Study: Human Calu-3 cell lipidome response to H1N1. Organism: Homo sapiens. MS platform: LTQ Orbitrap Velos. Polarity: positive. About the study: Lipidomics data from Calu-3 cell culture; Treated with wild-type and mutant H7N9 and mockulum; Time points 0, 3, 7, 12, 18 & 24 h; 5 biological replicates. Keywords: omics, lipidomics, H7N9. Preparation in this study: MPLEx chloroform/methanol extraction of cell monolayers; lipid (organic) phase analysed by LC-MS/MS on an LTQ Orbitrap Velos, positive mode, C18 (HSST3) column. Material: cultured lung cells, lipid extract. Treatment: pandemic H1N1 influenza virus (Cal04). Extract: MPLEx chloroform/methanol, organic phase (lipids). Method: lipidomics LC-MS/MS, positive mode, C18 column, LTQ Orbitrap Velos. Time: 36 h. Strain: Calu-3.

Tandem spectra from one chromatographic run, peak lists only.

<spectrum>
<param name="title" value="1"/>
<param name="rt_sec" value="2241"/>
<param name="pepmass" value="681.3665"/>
<Mz>94.8989 108.1367 133.0863 184.0709 185.0730 195.0344 262.2494 263.2527 264.2659 345.3218 377.0865 380.6795 439.6680 605.8811 621.3020 637.9276 681.3690</Mz>
<RelativeIntensity>2 2 3 23 4 2 25 6 4 2 4 2 2 2 100 2 4</RelativeIntensity>
</spectrum>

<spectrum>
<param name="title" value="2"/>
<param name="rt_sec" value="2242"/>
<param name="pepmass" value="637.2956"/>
<Mz>184.0712 337.0171 393.0821 469.1114 525.1725 581.2352 637.2959</Mz>
<RelativeIntensity>5 1 7 2 22 100 42</RelativeIntensity>
</spectrum>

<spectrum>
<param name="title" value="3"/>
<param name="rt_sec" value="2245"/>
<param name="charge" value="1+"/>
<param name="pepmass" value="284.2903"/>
<Mz>123.0142 127.0311 132.9634 158.0394 178.1484 186.1998 212.1534 224.0831 226.1644 236.0580 238.1786 239.1946 242.0477 248.1209 249.2486 252.1474 255.0157 256.1138 266.2823 267.2654 275.8954 284.2931</Mz>
<RelativeIntensity>3 4 6 3 3 5 4 13 12 5 7 14 16 31 9 5 3 3 100 66 4 10</RelativeIntensity>
</spectrum>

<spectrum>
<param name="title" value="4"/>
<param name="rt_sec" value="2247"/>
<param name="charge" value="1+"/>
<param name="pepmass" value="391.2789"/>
<Mz>113.0410 148.9705 166.9568 251.0415 259.9611 261.0638 279.1088 373.3218 374.2760</Mz>
<RelativeIntensity>29 88 20 1 2 23 100 2 1</RelativeIntensity>
</spectrum>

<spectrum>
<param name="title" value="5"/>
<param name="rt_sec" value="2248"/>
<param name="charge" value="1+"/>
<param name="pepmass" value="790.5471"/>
<Mz>183.9950 349.2762 435.2254 436.2375 437.1312 461.2725 462.3093 463.0105 591.4495 605.5129 641.5366 667.6820 670.4884 703.6182 730.5725 731.6309 734.6722 744.5591 749.6794 772.6332 773.6471 781.8009</Mz>
<RelativeIntensity>17 4 3 8 3 7 9 3 7 100 4 5 8 6 4 11 3 5 4 21 6 4</RelativeIntensity>
</spectrum>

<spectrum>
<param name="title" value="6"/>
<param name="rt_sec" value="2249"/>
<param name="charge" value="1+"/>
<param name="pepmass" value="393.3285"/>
<Mz>113.1040 148.9487 149.9264 150.9735 155.0502 169.0046 193.1449 262.1507 263.0620 279.2401 280.1468 281.1977 298.1687 309.2286 333.0716 335.3044 337.2682 349.1939 351.4002 357.4037 375.2406 376.3541</Mz>
<RelativeIntensity>24 59 48 19 38 13 17 18 22 22 38 74 13 17 40 15 22 17 17 12 100 22</RelativeIntensity>
</spectrum>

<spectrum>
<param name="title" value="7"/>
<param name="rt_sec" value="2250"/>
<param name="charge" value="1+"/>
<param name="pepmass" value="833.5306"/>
<Mz>124.9360 169.0964 184.0706 185.0749 187.9687 201.2252 219.1720 523.3419 589.6537 605.4625 661.7142 746.4744</Mz>
<RelativeIntensity>7 4 100 11 6 4 21 5 5 5 5 29</RelativeIntensity>
</spectrum>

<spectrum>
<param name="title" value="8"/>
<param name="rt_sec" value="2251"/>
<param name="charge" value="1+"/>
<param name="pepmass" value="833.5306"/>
<Mz>183.9841 268.0780 351.7574 355.2017 356.0624 376.1727 412.1102 430.1133 477.1633 592.3553 598.4470 648.4010 691.4407 745.6722 746.5562 748.4323 760.2748 773.6383 774.5389 790.5103 815.5978 816.4565</Mz>
<RelativeIntensity>17 16 24 32 14 20 17 19 19 29 16 21 15 15 100 21 22 25 60 25 56 58</RelativeIntensity>
</spectrum>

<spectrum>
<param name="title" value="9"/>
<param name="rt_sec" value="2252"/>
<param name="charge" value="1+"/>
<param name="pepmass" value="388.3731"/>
<Mz>91.0531 124.1491 133.0845 166.0895 294.7042 296.3279 319.1460 379.6959</Mz>
<RelativeIntensity>66 9 48 11 10 100 11 11</RelativeIntensity>
</spectrum>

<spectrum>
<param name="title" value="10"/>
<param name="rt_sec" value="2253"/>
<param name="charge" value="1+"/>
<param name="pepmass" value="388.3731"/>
<Mz>144.9225 165.2143 175.1525 224.9080 239.2346 288.2963 290.2592 303.1229 322.2388 328.1090 330.1982 332.2989 344.0476 344.8971 352.4064 353.1619 356.3207 362.2375 370.2981 371.2539 372.0202 388.3777</Mz>
<RelativeIntensity>1 1 2 1 2 1 2 1 2 1 2 2 3 2 5 2 2 1 22 100 3 17</RelativeIntensity>
</spectrum>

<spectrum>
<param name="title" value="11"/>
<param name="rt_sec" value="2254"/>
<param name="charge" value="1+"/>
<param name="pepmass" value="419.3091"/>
<Mz>85.0511 113.1456 127.1501 141.0556 148.9300 167.0523 260.9952 265.2071 275.0693 279.1451 289.1674 293.0862 307.1773 334.9289 359.1912 361.1230 363.2233 383.2240 387.1779 401.2625 402.2641 403.2648</Mz>
<RelativeIntensity>12 4 59 3 8 6 3 3 100 4 4 92 2 1 3 2 2 2 2 13 7 1</RelativeIntensity>
</spectrum>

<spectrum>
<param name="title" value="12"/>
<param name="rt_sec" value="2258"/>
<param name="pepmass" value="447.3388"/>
<Mz>141.1561 148.9869 173.2257 197.2491 248.0920 267.1769 285.1941 289.1567 307.2844 311.2328 327.2477 351.3570 359.1088 362.0995 369.2087 387.2680 389.2225 404.1125 405.1093 429.3737 430.2043 431.0929</Mz>
<RelativeIntensity>53 10 11 11 9 11 13 99 65 10 14 12 17 23 9 38 20 9 46 93 13 100</RelativeIntensity>
</spectrum>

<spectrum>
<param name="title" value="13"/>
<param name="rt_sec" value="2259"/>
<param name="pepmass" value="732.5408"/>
<Mz>183.9829 337.2786 492.2905 547.2961 573.4899 591.5481 592.5541 630.4514 635.3993 643.4832 644.5389 647.1791 648.2209 650.4784 669.4192 672.3430 673.5979 674.3754 686.6306 689.6108 714.5045 715.5665</Mz>
<RelativeIntensity>100 3 3 8 23 16 2 3 5 4 3 10 4 2 3 6 3 6 4 5 35 20</RelativeIntensity>
</spectrum>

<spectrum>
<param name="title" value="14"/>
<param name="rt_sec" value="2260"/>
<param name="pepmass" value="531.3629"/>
<Mz>146.9984 330.9641 341.3677 343.1226 385.4392 401.0611 415.3817 447.0467 468.1953 470.2652 471.1053 472.2811 473.2837 486.4930 487.3782 488.2410 495.3024 496.4564 499.3788 513.3177 514.3052 522.8765</Mz>
<RelativeIntensity>11 11 11 9 10 12 15 11 26 11 15 20 38 27 10 77 12 21 11 100 26 20</RelativeIntensity>
</spectrum>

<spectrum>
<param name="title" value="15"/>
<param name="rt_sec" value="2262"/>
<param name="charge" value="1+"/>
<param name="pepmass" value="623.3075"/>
<Mz>241.0917 242.2065 243.1537 271.1878 272.1153 273.2316 279.0682 335.1379 336.1982 337.1139 353.2287 379.1484 433.1642 434.1232 435.1178 454.1661 455.1805 509.2729 510.2765 511.2130 566.2897 567.2633</Mz>
<RelativeIntensity>4 5 5 5 6 4 4 9 9 10 3 4 11 29 37 5 8 4 17 27 32 100</RelativeIntensity>
</spectrum>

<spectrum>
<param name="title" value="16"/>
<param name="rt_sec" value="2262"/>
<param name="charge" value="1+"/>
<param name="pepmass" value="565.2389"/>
<Mz>104.1061 159.0785 175.0132 193.0388 197.1301 201.1461 213.1608 215.1404 223.0490 231.0752 241.0591 243.1707 271.2021 279.1109 297.1211 321.0243 335.1729 377.0864 397.0552 453.1172 509.1784 565.2396</Mz>
<RelativeIntensity>5 11 5 8 3 3 9 38 81 3 9 10 47 70 7 3 20 12 13 61 100 38</RelativeIntensity>
</spectrum>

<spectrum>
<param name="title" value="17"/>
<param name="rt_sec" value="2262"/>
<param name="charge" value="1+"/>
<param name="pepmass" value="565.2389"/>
<Mz>215.0923 241.2029 243.2140 271.1443 279.0803 335.1540 364.2866 365.4045 377.1190 424.4822 453.1120 509.2147 510.0925 546.3907 547.3875 548.3920</Mz>
<RelativeIntensity>4 4 1 11 7 18 2 2 1 1 6 100 1 1 4 2</RelativeIntensity>
</spectrum>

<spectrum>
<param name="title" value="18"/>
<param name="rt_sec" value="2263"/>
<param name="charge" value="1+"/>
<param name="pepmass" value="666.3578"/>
<Mz>184.0713 213.1609 215.1405 223.0491 243.1716 271.2024 279.1112 335.1732 433.1489 453.1172 509.1787 565.2408 621.3026</Mz>
<RelativeIntensity>2 1 3 4 1 7 9 9 6 9 41 13 100</RelativeIntensity>
</spectrum>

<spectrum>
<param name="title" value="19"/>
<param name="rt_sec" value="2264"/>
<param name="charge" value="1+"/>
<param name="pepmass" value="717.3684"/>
<Mz>184.1448 217.0896 219.1813 481.4290 482.2770 484.3159 503.3373 504.3620 522.4379 523.2645 546.0952 598.8025 621.4597 632.4684 643.2731 657.3184 659.0608 681.6006 698.9130 699.6349 700.5980 708.0497</Mz>
<RelativeIntensity>57 71 31 18 55 20 43 19 20 24 30 17 19 25 23 68 45 20 52 100 52 45</RelativeIntensity>
</spectrum>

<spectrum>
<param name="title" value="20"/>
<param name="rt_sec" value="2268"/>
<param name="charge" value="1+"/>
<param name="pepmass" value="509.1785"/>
<Mz>141.0686 143.0841 147.0192 159.0789 175.0137 205.0393 211.0497 215.1408 223.0497 239.0444 241.0599 267.1118 279.1117 297.1223 397.0564 453.1185 509.1798</Mz>
<RelativeIntensity>4 5 2 4 5 4 2 1 100 2 17 2 14 9 12 20 7</RelativeIntensity>
</spectrum>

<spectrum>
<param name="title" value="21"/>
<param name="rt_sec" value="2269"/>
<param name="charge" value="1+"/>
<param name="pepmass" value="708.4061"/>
<Mz>90.0270 92.9788 124.9995 155.0825 161.8228 184.0710 185.0740 187.9682 280.1644 292.7163 335.1674 509.1809 565.2493 576.6097 618.7720 621.3013 657.6867 680.7934</Mz>
<RelativeIntensity>2 2 2 2 2 100 5 2 2 2 4 10 2 2 2 20 2 2</RelativeIntensity>
</spectrum>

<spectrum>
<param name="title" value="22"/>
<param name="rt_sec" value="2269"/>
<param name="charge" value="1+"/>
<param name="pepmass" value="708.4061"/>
<Mz>184.0532 237.2140 354.9544 375.3521 387.8981 408.3151 477.4458 478.2109 493.0055 496.3586 497.1912 503.4210 555.4398 573.5608 621.3448 623.1293 649.0784 660.0234 672.5989 680.4741 688.2646 690.5466</Mz>
<RelativeIntensity>100 22 16 51 21 96 51 50 41 28 37 43 27 72 62 77 53 25 42 27 61 52</RelativeIntensity>
</spectrum>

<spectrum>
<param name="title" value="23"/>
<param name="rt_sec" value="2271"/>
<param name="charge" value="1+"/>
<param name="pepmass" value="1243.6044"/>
<Mz>271.1726 387.9988 434.2862 485.3351 509.4829 510.2220 621.3868 622.4188 623.4764 635.6301 674.7469 676.1944 677.2284 685.8529 690.2924 872.7231 925.1644 978.3987 1103.7775 1204.9933 1225.0974 1226.7219</Mz>
<RelativeIntensity>2 2 5 3 4 9 86 100 84 2 2 3 7 3 4 3 3 2 2 4 6 3</RelativeIntensity>
</spectrum>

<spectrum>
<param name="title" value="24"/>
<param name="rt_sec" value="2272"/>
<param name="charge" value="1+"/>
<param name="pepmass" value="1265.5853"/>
<Mz>643.2955 644.2883 645.3019 1018.3943</Mz>
<RelativeIntensity>68 100 74 1</RelativeIntensity>
</spectrum>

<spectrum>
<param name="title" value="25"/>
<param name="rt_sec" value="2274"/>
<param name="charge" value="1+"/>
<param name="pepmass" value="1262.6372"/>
<Mz>333.2566 380.8839 460.2553 474.4208 490.9420 498.2776 747.3759 751.5571 876.2169 951.4539 1057.2534 1062.9170 1142.8472 1154.9235 1170.5776 1177.9915</Mz>
<RelativeIntensity>2 2 3 3 5 3 27 3 5 100 22 2 7 2 6 5</RelativeIntensity>
</spectrum>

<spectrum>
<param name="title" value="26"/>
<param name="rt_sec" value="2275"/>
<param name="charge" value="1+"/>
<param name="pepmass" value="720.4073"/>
<Mz>184.0643 348.4306 360.3311 384.2617 418.2771 455.2106 465.1095 495.0987 503.4398 574.4504 583.7397 589.4027 591.8221 621.3611 647.3430 653.1942 660.0878 674.2550 677.4691 702.3579 712.1412</Mz>
<RelativeIntensity>65 11 14 9 12 13 22 9 16 49 9 22 74 100 16 57 23 14 57 14 29</RelativeIntensity>
</spectrum>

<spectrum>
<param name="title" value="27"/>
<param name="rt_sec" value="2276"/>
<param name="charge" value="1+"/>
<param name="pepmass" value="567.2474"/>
<Mz>159.0784 160.0807 215.1408 216.1439 223.0486 224.0520 225.0544 271.2023 272.2071 273.2086 279.1101 280.1137 281.1176 377.0874 378.0902 379.0923 398.0638 454.1233 455.1233 510.1798 511.1839 567.2466</Mz>
<RelativeIntensity>3 4 7 8 9 9 4 4 6 9 6 7 6 6 13 14 3 7 13 7 32 100</RelativeIntensity>
</spectrum>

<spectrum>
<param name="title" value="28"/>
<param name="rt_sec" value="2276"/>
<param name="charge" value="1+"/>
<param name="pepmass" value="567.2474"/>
<Mz>216.1476 241.2921 243.1679 245.2691 271.1705 272.3315 273.1064 279.1469 280.1076 281.0258 335.2641 336.2216 337.1048 353.2075 377.1171 378.0269 379.0814 454.2711 455.2002 510.2167 511.1842 567.2395</Mz>
<RelativeIntensity>2 3 2 3 3 3 3 3 2 3 2 5 12 2 4 10 4 3 4 29 100 38</RelativeIntensity>
</spectrum>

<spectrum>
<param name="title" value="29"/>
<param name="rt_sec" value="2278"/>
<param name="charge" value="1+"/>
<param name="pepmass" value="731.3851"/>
<Mz>111.0542 111.0905 184.0708 185.0744 196.2190 228.1886 238.7980 285.2610 422.1020 509.1605 643.2843 646.2881 699.5084 713.7818 728.8098</Mz>
<RelativeIntensity>4 13 100 9 3 3 3 3 3 5 19 5 3 3 3</RelativeIntensity>
</spectrum>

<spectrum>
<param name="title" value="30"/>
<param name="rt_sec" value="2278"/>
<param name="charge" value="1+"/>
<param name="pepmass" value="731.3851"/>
<Mz>184.0213 305.9904 312.7388 335.3341 392.2633 402.9070 529.1053 552.4948 554.4543 608.4949 633.7177 646.5464 669.4532 685.8088 695.2986 702.5354 713.5690 721.4451</Mz>
<RelativeIntensity>100 28 10 29 12 13 9 15 7 28 26 18 15 14 24 18 26 31</RelativeIntensity>
</spectrum>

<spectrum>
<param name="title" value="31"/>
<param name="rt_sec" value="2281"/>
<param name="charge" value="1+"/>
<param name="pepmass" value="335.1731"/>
<Mz>131.0419 159.0311 193.0345 197.2335 199.1049 204.9677 213.2209 215.0773 223.0714 231.0404 243.1066 249.1548 261.1995 271.1639 277.1273 279.0732 280.0572 281.2039 282.0206 283.1382 305.2163</Mz>
<RelativeIntensity>1 2 3 2 1 4 2 7 20 2 46 5 1 39 13 100 1 6 2 6 5</RelativeIntensity>
</spectrum>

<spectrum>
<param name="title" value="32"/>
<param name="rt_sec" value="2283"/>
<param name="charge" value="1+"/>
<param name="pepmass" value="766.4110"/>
<Mz>104.1310 124.9983 128.1056 146.1158 156.9998 158.0614 184.0710 185.0740 223.0474 240.2524 360.0229 475.0931 509.1608 735.6953</Mz>
<RelativeIntensity>2 3 100 26 2 2 63 3 2 2 1 2 2 2</RelativeIntensity>
</spectrum>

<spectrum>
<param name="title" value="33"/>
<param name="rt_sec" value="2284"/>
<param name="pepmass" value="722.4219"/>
<Mz>100.1110 101.1143 102.0654 102.0903 102.1267 104.1050 124.9977 133.0842 184.0710 185.0746 186.0747 294.0207 300.8108 395.7061 407.9928 421.2817 463.6501 465.8604 514.4830 621.2998 623.3073</Mz>
<RelativeIntensity>74 23 3 48 39 1 2 2 100 10 1 1 1 1 1 1 1 1 1 3 3</RelativeIntensity>
</spectrum>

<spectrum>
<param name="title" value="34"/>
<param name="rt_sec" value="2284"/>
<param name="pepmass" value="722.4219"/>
<Mz>147.0923 184.0223 314.1901 341.3437 392.3028 403.8142 466.4599 487.1630 540.1531 555.6207 589.2360 637.7568 647.5449 659.3624 661.6324 667.3204 677.6616 679.7546 696.2250 704.6346 705.7120 706.4753</Mz>
<RelativeIntensity>13 100 12 19 17 10 21 11 42 13 12 27 35 45 59 38 40 47 31 22 12 79</RelativeIntensity>
</spectrum>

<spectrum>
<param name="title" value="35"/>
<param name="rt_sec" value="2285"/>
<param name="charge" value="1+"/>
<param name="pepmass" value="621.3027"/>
<Mz>147.1152 159.0786 193.0388 213.1613 215.1405 223.0492 241.1922 243.1716 244.9943 271.2024 279.1112 295.1061 297.1214 321.0243 335.1732 377.0872 397.0555 433.1491 453.1178 509.1789 565.2424 621.3027</Mz>
<RelativeIntensity>3 4 3 4 11 15 2 3 2 20 20 2 1 2 12 4 3 28 17 39 4 100</RelativeIntensity>
</spectrum>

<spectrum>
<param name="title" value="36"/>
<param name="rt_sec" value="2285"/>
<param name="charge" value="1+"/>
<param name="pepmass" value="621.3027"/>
<Mz>159.0432 215.0909 223.0220 241.1613 243.1069 271.1682 279.0714 335.1393 377.1044 433.1876 453.1252 509.1950 565.1988 565.8207 621.3043</Mz>
<RelativeIntensity>1 4 1 7 2 13 5 18 1 11 5 43 100 4 26</RelativeIntensity>
</spectrum>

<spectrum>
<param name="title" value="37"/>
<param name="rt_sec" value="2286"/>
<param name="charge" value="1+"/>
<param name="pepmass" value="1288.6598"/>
<Mz>349.2508 499.1789 524.0986 586.2734 668.4586 1001.4670 1015.6288 1028.7770 1076.3191 1118.8989 1171.7582 1185.6896 1203.4357 1212.4628 1229.2480 1230.6733 1233.3904 1251.6935 1260.0537 1270.0745 1270.9769 1271.6832</Mz>
<RelativeIntensity>26 83 26 38 57 27 68 23 27 62 31 91 61 45 24 37 53 45 69 28 94 100</RelativeIntensity>
</spectrum>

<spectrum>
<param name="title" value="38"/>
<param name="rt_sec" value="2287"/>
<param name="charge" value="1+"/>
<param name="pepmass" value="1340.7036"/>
<Mz>416.9567 449.4066 630.1619 719.3813 720.4039 721.3013 781.5546 988.5938 1099.9857 1117.1630 1127.6652 1151.3723 1152.4220 1232.1012 1240.5828 1253.4023 1255.4403 1280.6908 1284.7178 1288.2220 1297.0813 1322.5825</Mz>
<RelativeIntensity>6 5 4 100 84 6 4 3 7 5 3 5 4 6 4 5 5 7 11 3 3 5</RelativeIntensity>
</spectrum>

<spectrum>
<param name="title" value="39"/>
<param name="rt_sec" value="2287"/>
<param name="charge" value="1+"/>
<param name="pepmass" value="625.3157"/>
<Mz>147.1152 148.1183 149.1217 189.1606 190.1649 241.0485 244.9944 245.9986 246.9986 297.1100 323.0308 324.0335 378.0894 379.0914 380.0949 381.0966 434.1512 435.1542 436.1567 437.1593 569.2568 625.3148</Mz>
<RelativeIntensity>3 3 1 1 1 1 1 1 2 1 1 1 1 2 2 1 3 11 19 13 1 100</RelativeIntensity>
</spectrum>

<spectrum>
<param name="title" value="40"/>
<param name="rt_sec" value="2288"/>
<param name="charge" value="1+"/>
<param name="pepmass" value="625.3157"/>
<Mz>215.0116 216.0334 225.9470 273.1391 274.2018 280.1184 335.0344 338.3098 339.2914 341.3908 353.1948 378.0511 419.1822 435.2631 436.3489 437.1382 511.2828 512.2532 513.2531 567.4872 568.5853 569.3510</Mz>
<RelativeIntensity>9 7 6 9 7 9 6 4 11 11 8 6 23 7 30 26 11 24 25 6 27 100</RelativeIntensity>
</spectrum>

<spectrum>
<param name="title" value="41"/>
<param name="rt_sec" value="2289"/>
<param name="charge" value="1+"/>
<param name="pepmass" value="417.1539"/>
<Mz>91.0537 117.0087 133.0997 147.0189 147.1152 159.0188 159.0784 161.1309 165.0293 189.1616 210.9892 215.0804 215.1405 223.0492 228.9998 241.0595 271.2025 279.1114 305.0303 361.0926 417.1542</Mz>
<RelativeIntensity>1 2 1 4 11 1 1 1 4 2 2 1 3 4 17 1 1 4 5 11 100</RelativeIntensity>
</spectrum>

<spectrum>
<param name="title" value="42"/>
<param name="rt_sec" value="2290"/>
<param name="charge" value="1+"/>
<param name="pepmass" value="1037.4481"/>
<Mz>264.1033 328.9415 438.8280 473.9561 667.6922 685.2252 773.8186 792.8461 831.4355 849.4705 875.6510 903.9840 944.3193 1014.5433 1023.9446 1024.5638</Mz>
<RelativeIntensity>27 41 14 24 96 100 48 20 34 12 46 11 29 15 27 16</RelativeIntensity>
</spectrum>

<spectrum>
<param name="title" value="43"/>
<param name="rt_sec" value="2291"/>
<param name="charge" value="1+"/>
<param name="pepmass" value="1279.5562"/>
<Mz>286.0361 372.7410 375.9514 417.3888 577.5228 612.1910 730.6138 832.3328 850.6156 858.8518 1098.9413 1118.2832 1185.1674 1261.3378</Mz>
<RelativeIntensity>28 31 34 17 45 99 56 50 36 99 39 95 36 100</RelativeIntensity>
</spectrum>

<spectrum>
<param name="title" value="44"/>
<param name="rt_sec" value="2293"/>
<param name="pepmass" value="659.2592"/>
<Mz>185.0776 247.2400 265.2444 301.7780 303.2588 315.9933 321.3257 347.2553 375.3064 377.2843 396.4243 403.3430 424.6697 460.3403 526.5969 547.0120 575.6493 578.5214 603.2153 621.1624 623.4571 630.0565</Mz>
<RelativeIntensity>34 14 21 23 16 18 100 13 14 30 21 22 15 23 13 12 15 27 32 33 31 26</RelativeIntensity>
</spectrum>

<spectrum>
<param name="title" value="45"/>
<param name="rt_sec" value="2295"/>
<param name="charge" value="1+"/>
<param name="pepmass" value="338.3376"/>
<Mz>156.1128 230.9554 268.2018 274.1545 282.2852 303.3584 321.3929 324.0762</Mz>
<RelativeIntensity>12 6 26 10 5 35 100 5</RelativeIntensity>
</spectrum>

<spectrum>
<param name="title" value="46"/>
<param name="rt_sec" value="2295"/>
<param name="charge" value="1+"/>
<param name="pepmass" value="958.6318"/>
<Mz>272.9814 399.8344 440.7719 497.1540 572.4081 593.0518 622.4993 626.2335 667.8356 679.1151 698.3864 717.3704 803.5135 851.2256 854.5447 887.4998 894.0940 899.6226 914.3979 938.7052 942.5077 958.6182</Mz>
<RelativeIntensity>9 8 9 10 14 29 22 24 7 8 39 12 15 8 24 12 13 15 32 30 22 100</RelativeIntensity>
</spectrum>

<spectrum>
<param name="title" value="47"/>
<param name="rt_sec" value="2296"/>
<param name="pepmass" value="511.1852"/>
<Mz>144.0872 175.0143 176.0165 205.0371 223.0491 224.0523 225.0545 241.0593 242.0629 243.0645 279.1111 280.1147 281.1172 297.1207 298.1246 299.1263 397.0549 398.0580 399.0614 454.1199 455.1232 511.1844</Mz>
<RelativeIntensity>1 2 1 1 45 45 29 5 5 4 8 12 12 3 6 5 1 7 14 15 66 100</RelativeIntensity>
</spectrum>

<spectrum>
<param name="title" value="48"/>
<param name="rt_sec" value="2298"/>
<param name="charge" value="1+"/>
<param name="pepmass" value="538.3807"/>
<Mz>122.0341 137.1166 281.3495 283.1258 284.1628 285.0343 299.3616 397.4589 432.3905 447.0414 478.3327 479.1331 496.1999 520.3854 521.2772 529.9990</Mz>
<RelativeIntensity>2 9 2 5 3 5 4 23 2 5 3 4 5 100 8 6</RelativeIntensity>
</spectrum>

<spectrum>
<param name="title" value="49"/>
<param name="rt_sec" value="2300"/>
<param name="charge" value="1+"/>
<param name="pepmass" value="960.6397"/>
<Mz>281.8716 327.8929 352.2110 565.3350 569.0822 619.2576 621.3565 622.4351 623.4081 654.9636 673.2797 691.1594 695.3400 734.5194 742.0929 766.7325 876.8148 900.4028 902.1360 917.5508 942.4543 943.3870</Mz>
<RelativeIntensity>7 11 13 6 5 6 31 58 100 3 11 9 18 19 10 23 17 10 16 32 30 52</RelativeIntensity>
</spectrum>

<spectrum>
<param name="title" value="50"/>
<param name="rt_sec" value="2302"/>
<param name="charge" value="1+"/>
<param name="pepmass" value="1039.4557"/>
<Mz>361.1078 387.2601 395.1839 418.1725 479.2959 548.9745 670.3354 756.4425 766.4457 771.6603 790.6896 827.6785 840.0421 842.3501 849.8933 918.8037 940.5962 954.7532 979.5667 994.2123 1003.4584 1020.9249</Mz>
<RelativeIntensity>32 48 26 86 30 42 39 38 41 43 28 32 25 49 36 60 29 71 99 66 22 100</RelativeIntensity>
</spectrum>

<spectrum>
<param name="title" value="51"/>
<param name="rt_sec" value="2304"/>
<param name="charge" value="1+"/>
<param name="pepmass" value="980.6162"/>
<Mz>280.9190 360.0070 411.3727 503.2575 548.3823 612.2551 641.4741 643.3260 644.3760 646.3695 667.3788 716.2214 728.1990 738.7438 764.6265 852.2214 857.4791 866.8319 882.6533 907.0472 962.7667 980.6080</Mz>
<RelativeIntensity>4 5 4 7 3 2 3 100 5 3 4 3 3 2 3 3 2 3 4 3 16 8</RelativeIntensity>
</spectrum>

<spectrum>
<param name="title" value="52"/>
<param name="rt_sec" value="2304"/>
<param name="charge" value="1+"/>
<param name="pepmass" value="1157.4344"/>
<Mz>94.9538 107.0046 107.8515 317.0494 345.9477 479.0812 480.0769 481.0721 509.1602 668.1965 669.1932 683.2198 684.2260 685.2219 833.2365 1101.3706</Mz>
<RelativeIntensity>1 1 1 2 1 1 1 8 2 1 3 7 18 100 1 19</RelativeIntensity>
</spectrum>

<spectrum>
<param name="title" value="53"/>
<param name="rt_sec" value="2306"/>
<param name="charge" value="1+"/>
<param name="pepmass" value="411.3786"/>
<Mz>95.0845 109.1000 127.1101 327.0738 369.1199</Mz>
<RelativeIntensity>3 100 2 7 1</RelativeIntensity>
</spectrum>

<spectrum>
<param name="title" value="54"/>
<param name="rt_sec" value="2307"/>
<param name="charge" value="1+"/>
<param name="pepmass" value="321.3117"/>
<Mz>95.0845 97.0638 97.1001 107.0843 109.1000 111.0792 111.1156 121.0998 123.1154 125.1310 135.1152 137.1308 147.0188 149.1306 151.1462 163.1461 177.1617 191.1769 223.0488 241.0592 303.3011 321.3111</Mz>
<RelativeIntensity>9 2 11 1 8 2 8 4 6 3 6 3 1 4 2 3 2 1 3 1 19 100</RelativeIntensity>
</spectrum>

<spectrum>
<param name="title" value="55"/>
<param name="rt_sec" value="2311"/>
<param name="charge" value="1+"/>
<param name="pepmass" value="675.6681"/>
<Mz>283.2002 334.8682 375.0512 397.1019 469.0157 474.0180 481.1085 488.7832 517.4324 518.4079 562.9525 591.2498 596.3382 613.4562 615.9632 616.6436 619.1022 620.3965 631.2156 657.0820 657.9444 665.0436</Mz>
<RelativeIntensity>61 100 31 32 68 71 86 84 77 52 53 41 29 39 46 41 40 78 35 62 75 95</RelativeIntensity>
</spectrum>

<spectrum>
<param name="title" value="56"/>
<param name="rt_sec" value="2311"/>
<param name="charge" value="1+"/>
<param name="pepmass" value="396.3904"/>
<Mz>129.0080 141.0683 143.0839 147.0190 159.0786 169.0029 175.0134 183.0181 187.0286 195.0546 205.0388 211.0497 223.0491 239.0436 241.0594 303.0139</Mz>
<RelativeIntensity>1 3 4 4 13 1 7 2 2 2 5 2 100 4 32 3</RelativeIntensity>
</spectrum>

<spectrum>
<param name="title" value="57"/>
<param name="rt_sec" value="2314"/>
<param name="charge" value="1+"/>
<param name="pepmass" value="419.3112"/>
<Mz>85.1008 127.0743 141.0234 148.9673 166.9943 261.1088 275.0226 279.1555 289.0350 293.1100 307.2010 337.2595 363.1034 401.3616</Mz>
<RelativeIntensity>12 57 2 4 1 4 100 2 3 44 2 2 2 1</RelativeIntensity>
</spectrum>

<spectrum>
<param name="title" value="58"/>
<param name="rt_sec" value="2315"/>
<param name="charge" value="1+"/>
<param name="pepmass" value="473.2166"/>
<Mz>117.0087 146.8317 147.0188 147.1145 158.0627 159.0194 165.0290 176.0149 210.9880 215.0818 225.8412 228.9994 305.0296 329.2378 331.0839 361.0920 361.1862 387.1433 417.1534 417.2148 454.7999 473.2151</Mz>
<RelativeIntensity>12 1 23 5 1 2 19 2 5 2 2 10 10 5 2 24 11 5 83 9 2 100</RelativeIntensity>
</spectrum>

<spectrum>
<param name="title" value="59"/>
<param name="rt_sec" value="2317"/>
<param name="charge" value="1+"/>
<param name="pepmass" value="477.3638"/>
<Mz>189.0698 209.0381 225.0500 305.1349 323.3091 334.2715 341.3982 352.2761 355.7323 373.1200 377.2818 385.3018 403.1643 414.9664 416.9775 432.9758 434.3474 435.1848 446.8471 458.3910 459.5383 460.2868</Mz>
<RelativeIntensity>12 9 9 13 8 18 8 23 20 8 11 13 9 10 17 20 13 12 15 12 8 100</RelativeIntensity>
</spectrum>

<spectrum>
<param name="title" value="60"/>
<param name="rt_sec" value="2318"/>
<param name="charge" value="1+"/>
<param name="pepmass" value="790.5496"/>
<Mz>184.1760 354.2039 437.2509 447.4269 455.1852 459.2754 461.3324 572.4712 591.3500 605.5796 632.8395 649.4216 650.5463 676.5024 692.4901 717.5497 730.9122 731.6472 754.3693 772.5747 773.7191 790.5472</Mz>
<RelativeIntensity>11 5 4 6 5 5 4 26 12 69 4 6 4 4 5 7 4 13 5 20 7 100</RelativeIntensity>
</spectrum>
